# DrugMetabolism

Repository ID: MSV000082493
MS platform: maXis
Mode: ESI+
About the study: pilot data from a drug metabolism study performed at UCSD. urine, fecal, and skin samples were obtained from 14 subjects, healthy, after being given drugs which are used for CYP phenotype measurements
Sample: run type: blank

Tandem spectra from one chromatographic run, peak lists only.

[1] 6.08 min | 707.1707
707.171 100, 359.030 11, 644.022 9, 440.829 7, 469.809 7, 481.726 7, 704.467 7, 225.045 7, 448.128 7, 587.555 7, 683.010 7, 247.939 7, 360.018 7, 332.085 6, 90.978 6, 505.058 6, 643.245 6, 175.059 6, 422.960 6, 643.864 6, 344.785 5, 264.878 5, 489.748 5, 288.217 5, 358.065 5, 372.084 5, 663.464 5, 216.928 5, 315.862 5, 620.581 5, 664.973 5, 233.913 4, 705.448 4, 668.213 4, 140.067 4, 238.900 4

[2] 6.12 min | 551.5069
196.864 100, 535.521 74, 428.731 67, 299.307 51, 281.282 49, 476.283 49, 270.108 47, 190.900 46, 282.292 46, 367.983 43, 298.340 42, 361.845 42, 436.904 40, 549.345 40, 355.722 39, 382.757 39, 296.249 38, 302.810 36, 384.967 36, 217.080 35, 165.922 33, 242.849 32, 299.126 29, 391.833 29, 484.174 29, 372.717 28, 504.728 28, 532.369 28, 299.346 26, 322.049 26, 549.404 26, 551.500 25

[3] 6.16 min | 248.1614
124.084 100, 165.113 12, 80.946 10, 125.089 6, 190.114 6, 206.133 6, 213.007 4, 124.061 4, 193.079 3, 220.869 3, 115.962 3, 230.141 3, 194.125 3, 240.758 2, 189.117 2, 184.887 2, 246.093 2

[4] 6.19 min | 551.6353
551.633 100, 266.886 14, 542.012 13, 282.288 13, 327.827 13, 82.941 11, 381.257 11, 397.774 11, 237.113 10, 369.121 9, 301.803 9, 354.739 9, 190.959 9, 253.931 8, 325.146 8, 279.871 8, 298.351 8, 267.773 7, 535.519 7, 462.806 7, 537.755 7, 265.887 7, 463.678 7, 549.364 7, 324.994 7, 391.826 7, 283.839 6, 517.473 6, 484.917 6, 508.231 6, 437.177 5, 437.861 5, 296.254 5, 549.622 5

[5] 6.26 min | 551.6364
551.634 100, 298.085 21, 202.111 20, 230.011 14, 456.044 14, 298.340 13, 186.009 12, 239.101 12, 368.169 12, 158.961 12, 234.061 11, 295.269 11, 345.854 11, 384.939 11, 327.798 11, 190.901 10, 284.861 10, 314.745 9, 193.155 8, 442.727 8, 299.350 7, 411.756 7, 459.925 7, 237.073 6, 549.381 6

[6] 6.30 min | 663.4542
663.461 100, 495.269 61, 439.206 31, 608.393 30, 551.330 28, 607.405 26, 303.902 17, 383.131 15, 473.331 15, 482.398 15, 493.352 15, 552.328 15, 550.312 14, 437.204 14, 405.229 13, 298.975 13, 165.925 12, 661.499 12, 305.091 12, 607.363 11, 218.908 11, 256.819 11, 320.865 11, 463.168 11, 620.973 11, 624.767 11, 380.815 10, 433.066 9, 495.783 9, 549.504 9, 452.660 9, 476.199 9, 552.272 9, 592.742 9, 261.986 8, 402.722 8

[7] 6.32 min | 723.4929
685.437 100, 686.438 21, 663.451 14, 551.317 12, 687.443 11, 664.461 7, 607.388 7, 80.948 7, 496.277 5, 495.265 5, 559.525 4, 439.205 4, 450.987 4, 291.247 4, 472.920 4, 233.914 3, 488.139 3, 254.825 3, 330.933 3, 609.428 3, 676.987 3, 192.921 3, 286.986 3, 533.077 3, 552.330 3, 516.324 3, 665.472 3, 295.087 3, 325.852 3, 359.151 3, 291.820 3, 517.963 3, 558.242 3, 668.596 3, 721.592 3, 226.948 3

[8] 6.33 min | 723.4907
685.436 100, 686.437 44, 663.458 22, 495.269 10, 608.388 10, 607.390 9, 551.328 8, 664.469 8, 687.444 7, 439.235 4, 720.263 4, 687.345 3, 462.268 3, 216.922 3, 383.138 3, 665.469 3, 552.346 3, 666.456 3, 542.160 3, 327.055 2, 327.193 2, 721.503 2, 361.664 2, 698.802 2, 681.596 2, 479.110 2, 340.988 2, 421.740 2, 437.144 2, 473.254 2, 664.304 2, 233.035 2, 583.217 2, 704.456 2, 503.509 2, 720.546 2

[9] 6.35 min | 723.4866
685.436 100, 686.438 38, 663.449 20, 664.457 16, 551.320 9, 607.388 9, 552.324 8, 687.435 5, 496.263 5, 685.296 5, 663.393 4, 206.895 3, 721.393 3, 439.203 3, 495.257 3, 495.274 3, 119.082 2, 225.044 2, 345.126 2, 609.397 2, 518.314 2, 540.677 2, 112.898 2, 665.453 2, 665.533 2, 608.339 2, 288.967 2, 367.919 2, 683.400 2, 331.099 2, 666.460 2, 680.051 2, 247.854 2, 338.736 2, 555.433 2, 441.226 1

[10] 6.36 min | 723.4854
685.434 100, 686.437 33, 663.452 16, 664.456 12, 607.384 9, 551.333 8, 495.265 8, 687.444 7, 552.329 5, 665.463 4, 685.370 4, 327.073 2, 608.396 2, 402.175 2, 672.513 2, 609.382 2, 686.685 2, 395.816 2, 488.236 2, 684.224 2, 704.485 2, 158.966 2, 80.947 2, 253.266 2, 556.682 2, 275.009 1, 467.328 1, 341.763 1, 550.127 1, 646.492 1, 661.798 1, 241.125 1, 491.059 1, 493.390 1, 703.438 1, 608.348 1

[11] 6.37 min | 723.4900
685.435 100, 686.438 30, 663.457 28, 664.455 11, 607.393 10, 551.326 10, 495.262 6, 608.409 4, 687.439 3, 685.349 3, 552.322 3, 383.146 3, 496.265 3, 439.197 2, 703.466 2, 716.062 2, 650.099 2, 184.974 2, 665.451 2, 609.389 2, 237.102 1, 494.985 1, 723.487 1, 607.330 1, 685.722 1, 365.228 1, 493.949 1, 721.534 1, 311.049 1, 391.851 1, 581.844 1, 684.164 1, 625.395 1, 512.313 1, 721.504 1, 361.835 1

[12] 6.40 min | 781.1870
781.190 100, 372.097 10, 371.100 10, 299.065 8, 223.064 8, 355.078 7, 446.101 7, 357.071 7, 374.104 7, 285.014 6, 300.061 5, 359.026 5, 225.065 5, 349.254 4, 358.812 4, 373.103 4, 613.659 4, 226.949 4, 80.947 4, 369.297 4, 430.092 4, 715.914 4, 445.120 4, 447.111 4, 390.790 4, 421.944 4, 496.262 4, 577.916 4, 334.964 3, 375.104 3, 449.729 3, 541.085 3, 776.999 3, 181.077 3, 501.124 3, 539.544 3

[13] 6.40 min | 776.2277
371.102 100, 355.063 80, 223.061 68, 297.072 47, 429.088 47, 224.068 39, 357.068 39, 447.121 37, 503.093 37, 207.027 35, 372.096 35, 285.010 32, 359.022 27, 266.991 26, 373.087 26, 115.066 26, 299.058 26, 445.114 26, 446.134 24, 344.016 21, 773.426 21, 264.831 20, 353.276 20, 300.063 19, 358.068 18, 115.110 18, 390.112 17, 349.786 17, 663.452 17, 112.085 16, 564.661 16, 283.040 15, 354.936 15, 504.857 15, 446.092 15, 520.128 15

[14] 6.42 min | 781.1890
781.188 100, 356.068 7, 372.098 5, 355.069 5, 224.061 4, 373.101 4, 357.066 4, 299.056 4, 124.086 4, 431.081 3, 447.126 3, 301.056 3, 302.065 3, 371.105 3, 779.251 3, 663.454 3, 429.085 3, 297.075 2, 343.014 2, 207.028 2, 446.114 2, 448.112 2, 269.097 2, 223.062 2, 300.058 2, 361.017 2, 190.897 2, 341.018 2, 374.099 2, 432.107 2, 469.450 2, 358.064 2, 430.080 2, 398.707 2, 445.104 2, 552.324 2

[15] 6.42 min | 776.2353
371.098 100, 355.069 84, 445.118 69, 299.061 44, 223.063 41, 429.083 33, 373.101 31, 297.083 28, 281.050 25, 372.096 23, 357.063 22, 341.007 22, 359.028 21, 356.062 20, 446.119 19, 447.120 19, 266.993 18, 300.060 17, 503.110 17, 221.078 17, 521.139 16, 430.090 15, 504.110 14, 662.342 14, 167.057 13, 267.993 13, 224.060 12, 147.064 11, 415.031 11, 743.192 10, 343.017 9, 722.194 9, 431.073 9, 339.814 9, 441.962 9, 209.079 8

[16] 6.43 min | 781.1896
781.190 100, 299.061 9, 355.070 7, 373.091 5, 301.053 4, 342.014 4, 447.121 3, 372.104 3, 371.099 3, 239.087 3, 445.119 3, 285.008 3, 503.116 3, 357.065 3, 431.084 3, 184.074 3, 356.064 3, 374.086 3, 446.107 2, 224.056 2, 283.046 2, 300.055 2, 266.024 2, 282.049 2, 653.112 2, 327.988 2, 344.060 2, 149.044 2, 206.890 2, 373.061 2, 298.076 2, 434.972 2, 777.560 2, 430.072 2, 663.452 2, 407.000 2

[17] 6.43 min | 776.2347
355.069 100, 371.098 100, 503.100 58, 445.113 52, 356.075 50, 299.064 40, 372.109 37, 223.063 36, 429.085 34, 359.026 34, 281.048 28, 357.058 26, 430.091 23, 520.145 23, 300.056 22, 372.084 21, 297.078 20, 447.110 19, 266.995 16, 268.994 16, 725.212 16, 322.963 16, 341.012 16, 342.006 16, 391.101 16, 504.096 16, 344.020 15, 446.129 15, 207.028 14, 371.824 14, 444.733 14, 486.101 14, 82.943 14, 462.681 13, 312.775 13, 509.059 13

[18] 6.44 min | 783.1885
783.185 100, 781.183 70, 124.084 9, 495.257 9, 663.467 8, 80.948 7, 397.874 7, 125.096 6, 780.928 6, 308.943 6, 424.898 6, 551.334 6, 125.076 6, 153.042 6, 426.732 6, 446.946 6, 512.089 6, 87.054 5, 697.060 5, 233.915 5, 314.104 5, 385.791 5, 739.081 5, 123.088 5, 271.828 5, 428.997 5, 725.230 5, 235.971 5, 325.153 5, 357.074 5, 396.721 5, 449.294 5, 287.101 5, 325.202 5, 497.382 5, 686.440 5

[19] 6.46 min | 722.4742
685.438 100, 663.458 35, 686.440 24, 664.484 13, 551.321 9, 607.383 9, 608.395 9, 552.333 8, 495.265 7, 719.547 5, 593.387 4, 667.591 4, 336.168 4, 664.440 4, 347.163 4, 315.182 4, 293.904 4, 415.702 4, 489.835 4, 548.990 4, 175.029 4, 536.439 4, 336.112 3, 681.652 3, 327.073 3, 685.336 3, 356.079 3, 516.517 3, 665.404 3, 419.893 3, 515.773 3, 388.779 3, 439.203 3, 543.726 3, 187.894 2, 496.032 2

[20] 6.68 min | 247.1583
124.085 100, 125.089 18, 165.112 17, 148.084 10, 129.941 10, 247.162 9, 190.900 5, 204.986 5, 170.007 5, 207.139 4, 80.946 4

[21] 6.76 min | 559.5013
90.975 100, 107.966 100, 557.335 83, 225.888 74, 272.972 74, 284.824 74, 557.515 74, 272.043 67, 328.796 67, 331.167 67, 437.182 67, 556.982 67, 233.913 65, 240.883 63, 261.042 63, 415.900 63, 175.004 61, 242.847 61, 338.947 61, 557.450 61, 167.921 59, 236.929 59, 288.897 56, 343.921 56, 266.855 54, 332.762 54, 495.800 54, 196.864 52, 249.875 50, 340.952 50, 496.068 50, 556.461 50, 256.065 43, 364.192 41, 529.928 41, 332.389 39

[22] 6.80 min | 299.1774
179.059 100, 90.975 74, 184.884 74, 209.076 51, 170.960 49, 282.209 36

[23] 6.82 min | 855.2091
855.208 100, 299.061 9, 372.104 9, 430.102 9, 356.071 8, 446.118 6, 223.063 6, 429.087 6, 357.063 5, 431.084 5, 377.978 4, 620.067 4, 359.027 4, 371.104 4, 466.942 4, 714.815 4, 685.411 4, 258.812 4, 310.088 4, 355.076 4, 432.070 4, 448.082 4, 495.029 4, 136.045 4, 346.977 4, 455.798 4, 518.654 4, 387.943 3, 507.114 3, 583.125 3, 647.551 3, 230.967 3, 358.064 3, 228.033 3, 344.979 3, 226.948 3

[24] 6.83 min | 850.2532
371.102 100, 355.070 89, 359.026 54, 373.101 48, 429.091 47, 445.120 41, 431.083 36, 372.097 35, 445.051 33, 358.061 29, 430.086 28, 577.128 28, 446.125 25, 356.071 25, 224.066 24, 281.049 24, 223.063 22, 341.009 22, 357.060 22, 299.055 21, 299.088 19, 225.041 18, 816.208 17, 342.008 16, 374.106 15, 299.032 15, 148.061 14, 149.046 14, 813.941 14, 80.941 14, 524.834 14, 221.087 13, 344.763 13, 297.076 12, 375.062 12, 501.720 12

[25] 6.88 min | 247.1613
124.086 100, 80.947 26, 206.137 17, 82.944 17, 125.088 17, 165.111 15, 215.092 10, 184.982 8, 186.946 8, 201.142 8, 118.966 6, 232.857 6, 212.999 5, 125.971 5, 207.879 5, 148.084 4

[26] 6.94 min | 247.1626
124.085 100, 206.141 15, 165.113 15, 203.983 9, 80.947 9, 137.986 6, 182.970 6, 166.956 5, 190.043 5

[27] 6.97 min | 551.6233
82.945 100, 401.318 48, 548.343 42, 218.916 41, 272.111 39, 314.882 38, 476.030 38, 158.992 36, 223.880 34, 373.819 34, 466.222 34, 177.091 33, 208.161 33, 469.048 33, 199.988 32, 299.300 32, 386.153 30, 281.294 29, 406.195 29, 317.202 27, 433.199 27, 106.962 26, 513.485 26, 310.087 24, 129.983 22, 310.965 22, 159.966 21, 309.134 20, 503.831 20, 383.162 19, 80.949 17, 238.909 17, 253.969 17, 317.973 17, 384.188 17, 378.985 15

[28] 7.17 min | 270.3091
123.112 100, 80.947 85, 254.253 78, 232.975 59

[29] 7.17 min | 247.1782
124.085 100, 165.110 11, 148.083 9, 245.281 6, 129.942 6, 189.113 5, 149.080 5, 131.940 5, 230.895 4, 125.087 4, 206.134 4, 240.874 4, 80.947 4, 230.140 4

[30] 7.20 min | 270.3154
186.217 100, 229.967 68, 80.949 61, 254.245 61, 263.704 59, 126.027 54, 95.083 50, 213.230 50, 87.007 46, 200.862 46, 230.136 43

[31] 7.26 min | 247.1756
124.085 100, 125.089 11, 80.947 5, 206.143 5, 90.974 4, 184.884 3, 112.890 3, 187.990 3, 149.083 3, 230.133 3, 166.111 3, 223.001 2, 233.880 2, 86.000 2, 165.116 2

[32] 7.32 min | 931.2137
929.231 100, 931.217 50, 670.314 33, 371.100 17, 761.719 15, 149.042 14, 337.151 13, 440.669 13, 372.094 12, 428.751 12, 225.916 12, 418.842 12, 858.988 12, 794.686 11, 817.515 11, 762.658 11, 255.981 11, 257.905 11, 497.111 11, 756.604 11, 307.807 10, 652.550 10, 339.148 10, 504.874 10, 514.917 10, 536.274 10, 565.799 10, 216.921 10, 353.273 10, 482.780 10, 230.969 9, 589.881 9, 159.998 9, 361.025 9, 503.894 9, 591.608 9

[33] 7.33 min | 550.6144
135.001 100, 80.944 94, 299.342 90, 208.887 66, 298.342 63, 212.814 54, 318.995 54, 133.079 52, 160.039 49, 216.924 49, 107.964 48, 124.086 46, 268.768 46, 441.075 45, 518.570 44, 158.960 42, 196.879 42, 384.085 42, 305.214 41, 502.038 41, 335.883 38, 176.030 37, 242.936 37, 424.804 30, 361.786 28, 366.191 27, 500.421 27, 236.865 25, 296.337 25, 189.046 24, 156.997 23, 539.454 23

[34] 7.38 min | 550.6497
298.346 100, 82.943 66, 80.946 61, 366.172 53, 548.408 44, 197.990 36, 512.992 36, 424.953 33, 258.812 32, 246.926 29, 415.190 29, 437.192 29, 507.002 29, 96.923 28, 180.889 28, 310.921 28, 251.089 27, 245.950 26, 288.814 25, 431.787 25, 439.092 25, 489.177 25, 505.693 25, 218.918 24, 226.953 24, 262.044 24, 391.848 24, 422.931 24, 276.874 23, 470.969 23, 258.949 22, 242.848 21, 299.343 21, 196.866 20, 326.956 20, 344.862 16

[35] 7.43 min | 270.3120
270.315 100, 186.220 13, 102.128 7, 114.017 3, 143.019 3

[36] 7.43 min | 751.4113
711.379 100, 709.385 66, 710.388 47, 226.949 30, 693.347 29, 712.397 29, 208.884 13, 463.241 13, 354.828 12, 392.817 12, 219.093 12, 284.913 12, 203.029 11, 494.381 11, 564.881 11, 711.739 10, 694.339 10, 709.031 10, 205.039 9, 188.124 9, 315.057 9, 174.934 9, 339.220 9, 352.900 9, 355.179 9, 407.916 9, 481.120 9, 236.896 8, 655.875 8, 568.675 8, 353.076 8, 488.197 8, 363.132 8, 615.770 8, 710.056 8, 354.904 7

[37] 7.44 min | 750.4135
709.389 100, 711.389 32, 693.330 27, 710.383 27, 694.363 20, 218.916 19, 471.148 18, 713.379 17, 342.876 15, 354.786 13, 216.933 12, 98.071 11, 489.161 10, 313.034 10, 158.963 10, 297.047 10, 298.868 10, 614.237 10, 237.103 9, 712.367 9, 571.243 9, 684.825 9, 677.321 8, 682.692 8, 682.762 8, 223.931 8, 233.909 8, 326.894 8, 377.019 8, 418.790 8, 478.871 8, 674.712 8, 207.956 8, 208.884 7, 322.090 7, 518.900 7

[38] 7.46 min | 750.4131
709.375 100, 711.377 64, 710.389 32, 693.338 25, 712.379 23, 226.947 21, 410.856 19, 312.014 15, 613.007 14, 538.792 14, 695.367 11, 299.010 10, 385.159 10, 218.911 9, 272.861 9, 291.905 9, 748.419 9, 151.150 9, 706.086 9, 560.797 9, 394.756 8, 432.123 8, 471.144 8, 624.756 8, 406.848 8, 242.839 8, 290.189 8, 311.003 8, 427.850 8, 432.923 8, 442.819 8, 119.085 7, 478.862 7, 280.092 7, 301.008 7, 331.140 7

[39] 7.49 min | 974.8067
226.951 100, 362.926 90, 498.896 23, 839.846 19, 430.910 16, 800.831 16, 910.986 15, 878.242 14, 770.885 14, 298.847 14, 368.894 13, 693.847 13, 446.828 13, 180.956 12, 216.925 12, 549.191 12, 844.879 12, 453.879 11, 508.809 11, 566.873 11, 378.895 10, 417.876 10, 252.879 10, 572.776 9, 358.949 9, 439.150 9, 200.958 9, 354.898 9, 439.875 9, 495.874 9, 624.842 9, 782.814 9, 567.809 8, 270.982 8, 431.912 8, 557.885 8

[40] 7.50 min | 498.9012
226.952 100, 432.984 15, 158.959 14, 294.940 11, 90.978 10, 272.073 9, 226.893 7, 310.086 7, 464.893 6, 250.974 6, 291.908 6, 230.139 6, 364.945 5, 469.867 5, 308.887 5, 221.924 4, 496.978 4, 289.905 4, 495.834 4

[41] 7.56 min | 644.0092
644.015 100, 300.996 15, 218.908 13, 545.215 12, 441.771 9, 240.867 9, 554.251 8, 389.199 7, 308.937 7, 512.860 7, 352.882 7, 528.368 7, 115.958 6, 489.672 6, 309.798 6

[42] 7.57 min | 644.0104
644.009 100, 272.139 18, 503.691 13, 232.919 13, 294.790 13, 617.683 12, 116.976 11, 208.883 10, 188.917 9, 388.805 9, 266.867 9, 274.827 8, 350.840 8, 335.906 7, 515.203 7, 302.826 7, 373.742 7, 620.952 6

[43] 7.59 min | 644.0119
644.015 100, 559.621 11, 336.850 11, 292.879 11, 409.200 10, 602.635 10, 206.934 9, 298.918 9, 609.682 9, 402.736 9, 434.860 9, 408.738 9, 116.996 8, 380.809 8, 509.130 8, 383.996 8, 485.822 7, 383.831 7, 297.799 6, 229.873 6, 320.793 6, 324.953 6, 426.842 6, 244.861 5
